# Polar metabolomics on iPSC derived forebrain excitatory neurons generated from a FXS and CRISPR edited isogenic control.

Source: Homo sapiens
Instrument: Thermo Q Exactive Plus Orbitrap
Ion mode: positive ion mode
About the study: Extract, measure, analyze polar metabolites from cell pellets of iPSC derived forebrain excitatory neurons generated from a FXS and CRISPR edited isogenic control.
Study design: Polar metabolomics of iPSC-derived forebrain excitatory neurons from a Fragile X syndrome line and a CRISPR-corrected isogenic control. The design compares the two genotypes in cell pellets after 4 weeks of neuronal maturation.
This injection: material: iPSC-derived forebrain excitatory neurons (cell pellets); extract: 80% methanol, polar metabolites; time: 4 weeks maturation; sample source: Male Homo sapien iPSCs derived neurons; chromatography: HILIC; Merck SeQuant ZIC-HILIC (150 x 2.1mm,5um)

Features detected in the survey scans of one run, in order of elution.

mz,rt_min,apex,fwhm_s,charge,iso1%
154.053,9.32,4.5e4,12,-,-
115.050,9.32,4.5e4,13,-,-
204.066,9.32,4.1e4,10,-,-
290.020,9.32,4.1e4,6,-,-
152.022,9.32,4.0e4,12,-,-
185.128,9.32,3.8e4,22,-,-
149.082,9.32,3.4e4,25,-,-
103.087,9.32,3.3e4,9,-,-
123.055,9.34,4.0e5,12,-,-
204.087,9.34,2.8e5,13,-,-
324.059,9.34,7.2e4,10,-,-
548.171,9.34,6.2e4,12,-,-
183.995,9.34,5.7e4,7,-,-
180.044,9.34,4.4e4,29,-,-
171.138,9.34,4.4e4,81,-,-
134.081,9.34,3.9e4,41,-,-
163.098,9.34,3.3e4,32,-,-
615.154,9.34,3.3e4,10,-,-
283.165,9.34,2.2e4,15,-,-
164.067,9.37,2.4e5,39,-,-
235.080,9.37,1.3e5,19,-,-
158.081,9.37,7.4e4,41,-,-
138.103,9.37,5.8e4,36,-,-
216.067,9.37,5.5e4,20,-,-
164.930,9.37,4.9e4,13,-,-
127.123,9.37,4.6e4,14,-,-
129.139,9.37,4.4e4,19,-,-
134.071,9.37,4.3e4,70,-,-
96.958,9.37,3.7e4,13,-,-
187.108,9.37,3.4e4,16,-,-
146.027,9.37,3.2e4,10,-,-
310.113,9.39,1.3e5,26,-,-
576.193,9.39,8.9e4,13,-,-
446.168,9.39,7.9e4,15,-,-
118.082,9.39,7.2e4,13,-,-
292.103,9.39,4.9e4,15,-,-
156.070,9.39,4.9e4,15,-,-
652.053,9.39,4.1e4,7,-,-
214.969,9.39,4.0e4,6,-,-
101.116,9.39,3.8e4,12,-,-
169.097,9.39,3.2e4,15,-,-
111.044,9.39,3.0e4,14,-,-
182.024,9.39,3.0e4,12,-,-
366.109,9.39,2.4e4,12,-,-
71.074,9.41,1.3e5,30,-,-
461.139,9.41,5.8e4,22,-,-
156.981,9.41,4.7e4,17,-,-
405.199,9.41,4.5e4,13,-,-
128.954,9.44,2.6e5,15,-,-
81.045,9.44,1.7e5,45,-,-
122.007,9.44,4.7e4,15,-,-
162.929,9.44,2.9e4,7,-,-
87.094,9.44,2.7e4,13,-,-
236.164,9.44,2.6e4,7,-,-
104.097,9.44,2.1e4,12,-,-
445.165,9.46,4.3e5,13,-,-
156.991,9.46,2.1e5,32,-,-
178.059,9.46,1.8e5,15,-,-
120.102,9.46,1.7e5,32,-,-
137.984,9.46,6.0e4,16,-,-
447.160,9.46,4.7e4,12,-,-
115.964,9.46,4.3e4,23,-,-
96.064,9.46,4.1e4,20,-,-
146.165,9.46,3.5e4,13,-,-
231.097,9.49,2.0e5,16,-,-
365.105,9.49,1.6e5,20,-,-
141.051,9.49,1.2e5,45,-,-
236.073,9.49,8.5e4,19,-,-
239.014,9.49,6.3e4,9,-,-
222.112,9.49,5.2e4,52,-,-
656.252,9.49,4.4e4,13,-,-
157.028,9.49,3.4e4,10,-,-
261.121,9.49,2.8e4,7,-,-
182.085,9.51,1.1e5,15,-,-
369.056,9.51,9.6e4,6,-,-
124.042,9.51,9.0e4,17,-,-
207.972,9.51,7.8e4,9,-,-
118.091,9.51,7.8e4,33,-,-
312.178,9.51,6.1e4,9,-,-
86.100,9.51,4.6e4,19,-,-
89.108,9.51,4.0e4,19,-,-
147.065,9.51,3.8e4,9,-,-
169.072,9.51,3.1e4,10,-,-
167.013,9.51,3.0e4,13,-,-
132.056,9.51,2.1e4,12,-,-
185.990,9.54,2.9e5,10,-,-
221.000,9.54,1.3e5,9,-,-
347.074,9.54,1.2e5,9,-,-
203.223,9.54,1.2e5,25,-,-
205.022,9.54,1.1e5,10,-,-
262.151,9.54,8.4e4,9,-,-
364.994,9.54,8.1e4,9,-,-
262.026,9.54,6.5e4,7,-,-
423.182,9.54,4.8e4,22,-,-
170.129,9.54,4.2e4,59,-,-
342.974,9.54,3.5e4,6,-,-
149.060,9.54,3.4e4,16,-,-
116.062,9.54,3.4e4,12,-,-
112.059,9.54,2.3e4,10,-,-
123.067,9.54,1.9e4,12,-,-
395.161,9.56,3.0e5,9,-,-
327.009,9.56,2.2e5,12,-,-
232.140,9.56,1.3e5,10,-,-
277.139,9.56,1.2e5,10,-,-
93.045,9.56,1.2e5,23,-,-
157.074,9.56,1.1e5,25,-,-
205.035,9.56,7.3e4,19,-,-
462.011,9.56,7.3e4,6,-,-
320.992,9.56,6.2e4,6,-,-
246.049,9.56,5.8e4,7,-,-
204.134,9.56,4.9e4,17,-,-
203.175,9.56,4.8e4,26,-,-
488.002,9.56,4.3e4,7,-,-
326.997,9.56,3.8e4,6,-,-
111.069,9.56,3.3e4,20,-,-
182.092,9.56,3.3e4,15,-,-
262.103,9.56,2.7e4,13,-,-
227.102,9.56,2.7e4,10,-,-
325.092,9.58,1.6e5,9,-,-
353.114,9.58,1.4e5,10,-,-
343.012,9.58,1.4e5,9,-,-
466.020,9.58,8.5e4,13,-,-
468.029,9.58,7.5e4,9,-,-
446.033,9.58,6.9e4,9,-,-
587.052,9.58,6.0e4,6,-,-
603.030,9.58,5.9e4,6,-,-
206.025,9.58,4.7e4,10,-,-
168.077,9.58,4.6e4,19,-,-
385.059,9.58,4.6e4,10,-,-
402.991,9.58,3.6e4,10,-,-
424.064,9.61,4.6e5,10,-,-
446.046,9.61,1.6e5,10,-,-
220.004,9.61,8.1e4,10,-,-
706.101,9.61,7.1e4,6,-,-
544.010,9.61,5.5e4,9,-,-
292.114,9.61,4.4e4,13,-,-
728.082,9.61,4.0e4,6,-,-
235.092,9.61,3.9e4,19,-,-
143.023,9.61,3.1e4,14,-,-
116.073,9.61,2.6e4,7,-,-
214.082,9.63,2.1e5,10,-,-
268.103,9.63,1.7e5,14,-,-
120.966,9.63,1.7e5,19,-,-
184.066,9.63,1.5e5,27,-,-
323.108,9.63,1.4e5,10,-,-
565.083,9.63,1.4e5,9,-,-
212.106,9.63,9.6e4,59,-,-
106.053,9.63,4.7e4,22,-,-
418.969,9.63,4.0e4,9,-,-
302.999,9.63,3.7e4,9,-,-
160.097,9.63,3.5e4,62,-,-
107.071,9.63,2.6e4,13,-,-
318.976,9.63,2.6e4,9,-,-
153.066,9.63,2.5e4,27,-,-
114.092,9.66,4.1e5,41,-,-
422.978,9.66,1.1e5,13,-,-
332.109,9.66,4.4e4,13,-,-
730.047,9.66,4.4e4,9,-,-
194.137,9.66,3.4e4,29,-,-
324.129,9.66,2.2e4,6,-,-
589.029,9.68,1.1e5,10,-,-
299.970,9.68,5.8e4,12,-,-
611.010,9.68,5.2e4,7,-,-
184.051,9.68,3.9e4,12,-,-
152.107,9.68,3.6e4,36,-,-
202.108,9.68,3.3e4,38,-,-
283.967,9.68,3.3e4,43,-,-
169.097,9.68,3.1e4,9,-,-
135.092,9.68,2.9e4,12,-,-
238.180,9.68,2.8e4,45,-,-
81.070,9.68,2.1e4,17,-,-
111.092,9.71,4.1e5,59,-,-
545.987,9.71,1.5e5,7,-,-
206.066,9.71,4.8e4,28,-,-
142.021,9.71,4.5e4,7,-,-
375.927,9.71,4.3e4,22,-,-
213.123,9.71,3.8e4,196,-,-
500.968,9.71,3.7e4,13,-,-
263.124,9.71,3.3e4,12,-,-
280.162,9.71,3.2e4,12,-,-
734.569,9.71,3.0e4,12,-,-
199.108,9.71,2.7e4,30,-,-
115.964,9.71,2.5e4,10,-,-
278.087,9.73,1.3e5,13,-,-
457.926,9.73,5.3e4,20,-,-
121.076,9.73,5.2e4,32,-,-
473.904,9.73,4.4e4,23,-,-
400.976,9.73,4.3e4,23,-,-
240.108,9.73,3.2e4,14,-,-
124.112,9.73,2.6e4,19,-,-
190.071,9.73,2.3e4,17,-,-
502.945,9.75,1.9e5,12,-,-
296.097,9.75,1.9e5,14,-,-
174.076,9.75,3.6e4,30,-,-
186.112,9.75,3.6e4,36,-,-
226.107,9.75,2.8e4,17,-,-
147.092,9.75,2.7e4,16,-,-
118.099,9.75,2.0e4,16,-,-
120.066,9.78,4.3e5,41,-,-
134.045,9.78,1.4e5,17,-,-
379.936,9.78,1.3e5,22,-,-
567.969,9.78,7.2e4,10,-,-
212.087,9.78,6.2e4,62,-,-
257.149,9.78,4.0e4,76,-,-
238.144,9.78,3.6e4,10,-,-
338.076,9.78,3.6e4,9,-,-
228.123,9.78,3.6e4,159,-,-
290.146,9.78,3.4e4,12,-,-
104.037,9.78,2.7e4,27,-,-
283.165,9.78,2.5e4,10,-,-
173.165,9.78,2.1e4,17,-,-
459.902,9.80,3.7e5,16,1,9
223.075,9.80,2.1e5,14,-,-
335.073,9.80,1.2e5,12,-,-
524.927,9.80,8.5e4,14,-,-
308.091,9.80,7.6e4,32,-,-
118.082,9.80,6.7e4,22,-,-
177.958,9.80,3.6e4,76,-,-
439.903,9.80,2.4e4,10,-,-
546.908,9.80,2.2e4,7,-,-
348.070,9.80,1.9e4,13,-,-
118.079,9.80,1.9e4,10,-,-
98.985,9.83,2.1e5,17,-,-
481.884,9.83,1.7e5,22,-,-
401.918,9.83,4.6e4,39,-,-
167.082,9.83,4.6e4,108,-,-
519.869,9.83,4.4e4,16,-,-
124.041,9.83,4.2e4,17,-,-
118.092,9.83,4.0e4,9,-,-
599.835,9.83,3.0e4,19,-,-
149.064,9.83,3.0e4,14,-,-
309.973,9.83,2.7e4,7,-,-
237.955,9.83,2.2e4,20,-,-
184.133,9.83,2.2e4,10,-,-
140.011,9.85,7.4e4,14,-,-
298.059,9.85,4.9e4,16,-,-
208.170,9.85,3.4e4,46,-,-
196.961,9.85,2.9e4,13,-,-
166.097,9.85,2.6e4,19,-,-
416.860,9.87,4.0e5,22,-,-
184.066,9.87,9.1e4,22,-,-
236.957,9.87,4.5e4,74,-,-
220.037,9.87,4.3e4,13,-,-
433.887,9.87,3.7e4,25,-,-
282.082,9.90,3.3e5,14,1,15
336.894,9.90,2.2e5,23,-,-
304.079,9.90,1.9e5,20,-,-
319.072,9.90,1.4e5,12,-,-
104.104,9.90,1.1e5,16,-,-
126.055,9.90,8.9e4,32,-,-
476.827,9.90,3.3e4,16,-,-
246.061,9.90,2.6e4,10,-,-
118.074,9.90,2.4e4,16,-,-
470.144,9.90,2.2e4,17,-,-
293.945,9.90,2.2e4,12,-,-
116.062,9.90,2.1e4,16,-,-
264.071,9.92,5.8e4,12,-,-
286.068,9.92,3.5e4,14,-,-
101.116,9.92,2.9e4,36,-,-
305.949,9.92,2.7e4,9,-,-
438.842,9.95,2.3e5,25,-,-
252.071,9.95,2.2e5,13,-,-
447.067,9.95,1.7e5,12,-,-
414.884,9.95,1.1e5,65,-,-
234.061,9.95,9.4e4,13,-,-
460.824,9.95,8.4e4,20,-,-
346.041,9.95,3.5e4,9,-,-
221.074,9.95,2.6e4,10,-,-
324.059,9.97,1.7e5,13,-,-
430.861,9.97,9.4e4,63,-,-
205.082,9.97,3.4e4,12,-,-
309.093,9.97,3.4e4,12,-,-
556.793,9.97,2.7e4,14,-,-
164.128,9.97,2.3e4,12,-,-
358.876,9.99,7.8e4,61,-,-
503.866,9.99,5.2e4,23,-,-
216.050,9.99,4.1e4,13,-,-
150.091,9.99,3.1e4,73,-,-
578.775,9.99,2.8e4,14,-,-
188.129,9.99,2.7e4,45,-,-
482.806,9.99,2.4e4,14,-,-
167.107,9.99,2.1e4,13,-,-
122.060,10.02,4.1e4,80,-,-
396.861,10.02,3.4e4,22,-,-
461.918,10.02,3.1e4,14,-,-
280.162,10.02,2.6e4,13,-,-
200.128,10.02,2.2e4,20,-,-
72.081,10.04,3.8e5,32,-,-
212.109,10.04,2.9e4,23,-,-
112.040,10.04,2.8e4,32,-,-
228.196,10.04,2.5e4,25,-,-
95.061,10.07,3.5e5,13,-,-
649.021,10.07,3.3e4,12,-,-
373.322,10.07,3.1e4,7,-,-
124.112,10.07,3.0e4,7,-,-
212.081,10.07,2.7e4,28,-,-
276.155,10.07,2.7e4,7,-,-
279.101,10.07,2.5e4,26,-,-
104.141,10.09,4.4e4,26,-,-
106.114,10.09,4.4e4,28,-,-
529.971,10.11,8.3e4,25,1,49
283.122,10.11,2.7e4,14,-,-
184.133,10.11,2.2e4,15,-,-
123.040,10.14,4.7e5,17,-,-
405.009,10.14,3.9e5,15,-,-
584.089,10.14,1.2e5,13,-,-
422.035,10.14,1.2e5,15,-,-
373.911,10.14,1.0e5,71,-,-
186.016,10.14,8.9e4,15,-,-
106.111,10.14,7.9e4,22,-,-
589.044,10.14,7.1e4,15,-,-
570.999,10.14,4.8e4,19,-,-
348.070,10.14,3.5e4,28,-,-
97.029,10.14,3.2e4,10,-,-
164.070,10.14,2.3e4,20,-,-
119.093,10.14,1.9e4,15,-,-
529.987,10.16,1.5e5,22,-,-
618.574,10.16,6.3e4,19,-,-
725.925,10.16,4.6e4,17,-,-
627.949,10.16,4.2e4,22,-,-
551.967,10.16,3.1e4,12,-,-
611.025,10.16,2.8e4,6,-,-
159.100,10.16,2.7e4,20,-,-
105.070,10.16,2.3e4,10,-,-
191.066,10.19,4.5e4,16,-,-
166.097,10.19,2.7e4,10,-,-
205.155,10.21,7.1e4,17,-,-
148.087,10.21,3.5e4,36,-,-
132.056,10.21,2.7e4,42,-,-
426.991,10.21,2.7e4,10,-,-
118.069,10.21,2.1e4,16,-,-
72.081,10.24,3.4e5,15,-,-
617.822,10.24,2.9e5,6,-,-
706.511,10.24,1.0e5,16,-,-
104.113,10.24,8.8e4,15,-,-
165.102,10.24,7.7e4,65,-,-
137.059,10.24,5.6e4,50,-,-
104.119,10.24,5.3e4,16,-,-
319.113,10.24,4.3e4,13,-,-
185.128,10.24,2.5e4,26,-,-
149.082,10.24,2.2e4,17,-,-
618.198,10.26,3.0e5,12,-,-
617.948,10.26,2.9e5,13,-,-
388.078,10.26,2.1e5,12,-,-
706.081,10.26,1.9e5,13,-,-
706.368,10.26,1.8e5,17,-,-
140.071,10.26,1.2e5,42,-,-
237.054,10.26,1.2e5,12,-,-
291.130,10.26,6.5e4,10,-,-
823.760,10.26,5.2e4,9,-,-
291.064,10.26,4.2e4,9,-,-
104.142,10.26,3.3e4,13,-,-
116.062,10.26,3.1e4,20,-,-
420.050,10.26,2.8e4,7,-,-
123.081,10.26,2.8e4,17,-,-
104.074,10.26,2.7e4,13,-,-
128.144,10.26,2.2e4,16,-,-
104.104,10.28,2.0e5,9,-,-
706.225,10.28,1.6e5,15,-,-
705.938,10.28,1.5e5,19,-,-
617.696,10.28,7.9e4,19,-,-
332.884,10.28,5.2e4,65,-,-
134.081,10.28,3.0e4,22,-,-
170.118,10.28,3.0e4,58,-,-
618.323,10.31,1.7e5,13,-,-
118.091,10.31,8.9e4,54,-,-
823.426,10.31,8.2e4,16,-,-
706.654,10.31,6.9e4,17,-,-
163.098,10.31,5.2e4,50,-,-
181.097,10.31,3.2e4,77,-,-
183.113,10.31,2.6e4,117,-,-
167.093,10.31,2.2e4,10,-,-
618.073,10.33,2.9e5,16,-,-
118.082,10.33,7.3e4,33,-,-
155.093,10.33,5.9e4,20,-,-
252.144,10.33,3.7e4,89,-,-
256.928,10.33,2.9e4,38,-,-
168.065,10.33,2.0e4,26,-,-
144.048,10.36,3.6e5,16,1,8
142.948,10.36,2.8e5,32,-,-
156.981,10.36,3.8e4,51,-,-
118.075,10.36,2.4e4,18,-,-
618.448,10.38,1.0e5,10,-,-
139.098,10.38,8.5e4,31,-,-
124.041,10.38,7.0e4,31,-,-
261.037,10.38,5.5e4,13,-,-
823.593,10.38,5.5e4,19,-,-
107.061,10.38,4.1e4,101,-,-
420.161,10.38,3.9e4,10,-,-
328.160,10.38,2.2e4,9,-,-
269.077,10.41,1.3e5,13,-,-
408.161,10.41,1.0e5,12,-,-
267.107,10.41,9.9e4,32,-,-
427.095,10.41,7.6e4,12,-,-
708.510,10.41,7.1e4,10,-,-
744.082,10.41,6.3e4,12,-,-
305.116,10.41,5.2e4,9,-,-
266.109,10.41,2.5e4,20,-,-
95.061,10.43,3.3e5,16,-,-
631.170,10.43,2.7e5,9,1,21
